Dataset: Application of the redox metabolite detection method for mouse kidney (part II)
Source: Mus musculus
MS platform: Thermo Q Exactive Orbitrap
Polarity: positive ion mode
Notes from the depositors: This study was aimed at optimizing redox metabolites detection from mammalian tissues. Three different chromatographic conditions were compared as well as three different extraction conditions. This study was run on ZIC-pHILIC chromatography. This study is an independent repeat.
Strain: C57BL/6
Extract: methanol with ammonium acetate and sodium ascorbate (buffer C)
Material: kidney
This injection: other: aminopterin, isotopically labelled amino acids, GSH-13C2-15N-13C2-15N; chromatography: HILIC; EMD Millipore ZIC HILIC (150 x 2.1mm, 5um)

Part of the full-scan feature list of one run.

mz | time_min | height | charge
214.032 | 8.55 | 2.3e6 | 1
176.128 | 8.55 | 2.1e6 | 1
212.095 | 8.58 | 4.8e6 | -
232.043 | 8.58 | 3.4e6 | -
174.087 | 8.58 | 1.9e6 | 1
229.118 | 8.58 | 1.4e6 | 1
234.077 | 8.58 | 1.4e6 | -
263.073 | 8.58 | 1.2e6 | 1
203.052 | 8.63 | 1.7e7 | 1
286.139 | 8.63 | 6.6e6 | 1
383.116 | 8.63 | 6.2e6 | 1
205.118 | 8.63 | 3.9e6 | 1
219.026 | 8.63 | 1.5e6 | 1
187.108 | 8.63 | 1.2e6 | 1
191.102 | 8.65 | 7.3e6 | 1
351.158 | 8.70 | 3.7e6 | 1
391.101 | 8.70 | 2.4e6 | 1
307.026 | 8.70 | 1.5e6 | 1
441.163 | 8.73 | 6.4e7 | 1
120.065 | 8.73 | 1.4e7 | 1
156.077 | 8.75 | 8.9e7 | 1
162.112 | 8.75 | 1.6e7 | 1
165.088 | 8.75 | 5.4e6 | -
198.097 | 8.77 | 3.7e6 | 1
110.071 | 8.77 | 2.6e6 | -
90.055 | 8.80 | 1.5e7 | -
132.066 | 8.80 | 6.0e6 | -
666.132 | 8.80 | 2.0e6 | 1
306.154 | 8.82 | 3.5e6 | 1
731.054 | 8.82 | 1.4e6 | -
180.086 | 8.82 | 1.4e6 | -
280.092 | 8.85 | 1.3e7 | 1
74.096 | 8.85 | 6.3e6 | -
263.146 | 8.85 | 4.1e6 | 1
296.066 | 8.85 | 1.9e6 | -
132.117 | 8.85 | 1.4e6 | -
336.087 | 8.87 | 3.3e6 | -
344.147 | 8.87 | 1.4e6 | -
361.165 | 8.87 | 1.2e6 | -
132.077 | 8.90 | 6.6e8 | 1
133.074 | 8.90 | 7.2e6 | -
768.123 | 8.90 | 4.9e6 | 1
362.083 | 8.90 | 3.1e6 | -
446.159 | 8.90 | 2.9e6 | -
487.198 | 8.90 | 1.8e6 | -
278.032 | 8.90 | 1.6e6 | -
114.066 | 8.92 | 3.8e6 | -
284.106 | 8.92 | 3.3e6 | -
516.216 | 8.92 | 2.9e6 | 1
132.083 | 8.94 | 2.3e6 | -
71.073 | 8.94 | 1.2e6 | -
90.055 | 8.97 | 2.6e7 | -
389.179 | 8.97 | 2.2e7 | 1
442.128 | 8.97 | 4.6e6 | 1
247.129 | 8.97 | 4.2e6 | -
257.999 | 8.97 | 4.1e6 | -
261.117 | 8.97 | 3.4e6 | -
258.224 | 8.97 | 3.0e6 | -
98.984 | 8.97 | 1.7e6 | -
132.036 | 8.97 | 1.6e6 | -
86.096 | 8.97 | 1.5e6 | -
515.213 | 8.99 | 1.6e7 | -
258.091 | 8.99 | 6.5e6 | -
132.081 | 8.99 | 3.2e6 | -
134.081 | 8.99 | 3.1e6 | -
258.132 | 8.99 | 3.1e6 | -
262.102 | 8.99 | 2.7e6 | -
125.000 | 9.02 | 5.9e6 | -
258.083 | 9.02 | 2.6e6 | -
258.110 | 9.07 | 2.6e9 | 1
230.095 | 9.07 | 2.3e7 | 1
104.107 | 9.07 | 8.8e6 | -
605.173 | 9.07 | 5.0e6 | 1
184.073 | 9.07 | 4.4e6 | -
348.048 | 9.07 | 1.6e6 | -
177.039 | 9.09 | 1.6e7 | -
259.107 | 9.09 | 7.8e6 | -
162.112 | 9.09 | 5.9e6 | -
695.133 | 9.09 | 3.4e6 | 1
141.018 | 9.09 | 3.3e6 | -
723.114 | 9.09 | 1.8e6 | -
304.150 | 9.09 | 1.8e6 | -
370.052 | 9.09 | 1.6e6 | -
441.131 | 9.09 | 1.3e6 | -
186.106 | 9.09 | 1.3e6 | -
598.100 | 9.11 | 2.5e6 | -
348.070 | 9.14 | 2.2e8 | 1
136.061 | 9.14 | 3.8e6 | -
129.066 | 9.14 | 3.4e6 | -
178.043 | 9.16 | 1.3e6 | -
426.047 | 9.16 | 1.1e6 | -
126.022 | 9.19 | 2.3e8 | 1
251.036 | 9.19 | 3.1e7 | 1
501.066 | 9.19 | 4.4e6 | 1
143.048 | 9.19 | 3.8e6 | -
376.051 | 9.19 | 3.5e6 | -
626.080 | 9.19 | 2.3e6 | 1
194.066 | 9.19 | 2.0e6 | -
170.058 | 9.21 | 2.6e6 | -
127.021 | 9.21 | 1.7e6 | -
